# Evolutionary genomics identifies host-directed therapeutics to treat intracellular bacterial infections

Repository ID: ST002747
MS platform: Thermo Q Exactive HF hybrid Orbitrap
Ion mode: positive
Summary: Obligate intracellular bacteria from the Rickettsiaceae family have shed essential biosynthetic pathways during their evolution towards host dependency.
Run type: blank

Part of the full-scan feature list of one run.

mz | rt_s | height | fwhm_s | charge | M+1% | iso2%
209.9457 | 471 | 1.3e5 | 12 | - | - | -
107.9668 | 471 | 9.3e4 | 6 | - | - | -
310.8598 | 471 | 8.4e4 | 3 | - | - | -
214.1174 | 471 | 7.6e4 | 14 | - | - | -
214.1051 | 472 | 2.6e5 | 25 | - | - | -
214.1462 | 472 | 2.2e5 | 13 | - | - | -
233.1217 | 472 | 7.6e4 | 20 | - | - | -
214.1495 | 472 | 1.7e5 | 13 | - | - | -
214.1119 | 472 | 1.2e5 | 4 | - | - | -
90.0550 | 473 | 3.5e5 | 24 | - | - | -
122.0750 | 473 | 3.2e5 | 5 | - | - | -
148.0967 | 473 | 1.9e5 | 3 | - | - | -
60.0576 | 473 | 7.7e4 | 12 | - | - | -
127.0501 | 473 | 1.2e6 | 2 | - | - | -
186.9809 | 473 | 9.8e4 | 12 | - | - | -
395.0508 | 473 | 9.4e4 | 3 | - | - | -
77.0390 | 474 | 3.9e5 | 63 | - | - | -
222.0059 | 474 | 2.7e5 | 4 | - | - | -
243.9878 | 474 | 1.8e5 | 4 | - | - | -
139.9878 | 474 | 1.1e5 | 12 | - | - | -
113.9637 | 474 | 9.5e4 | 12 | - | - | -
144.0629 | 474 | 2.9e5 | 4 | - | - | -
371.9540 | 474 | 1.0e5 | 4 | - | - | -
295.9591 | 474 | 1.0e5 | 4 | - | - | -
167.0896 | 475 | 4.1e5 | 2 | - | - | -
142.0039 | 475 | 1.4e5 | 13 | - | - | -
181.9881 | 475 | 8.4e4 | 14 | - | - | -
116.1433 | 475 | 8.3e4 | 19 | - | - | -
273.9770 | 475 | 2.2e5 | 4 | - | - | -
393.9359 | 475 | 1.8e5 | 4 | - | - | -
81.0447 | 475 | 1.1e5 | 4 | - | - | -
138.0913 | 475 | 1.1e5 | 15 | - | - | -
196.1544 | 475 | 9.5e4 | 4 | - | - | -
101.0790 | 475 | 1.4e5 | 47 | - | - | -
231.1026 | 475 | 8.7e4 | 16 | - | - | -
87.0441 | 475 | 8.6e4 | 12 | - | - | -
183.9886 | 475 | 7.8e4 | 14 | - | - | -
115.0947 | 475 | 7.6e4 | 12 | - | - | -
102.1277 | 476 | 7.2e5 | 23 | - | - | -
145.0971 | 476 | 2.8e5 | 4 | - | - | -
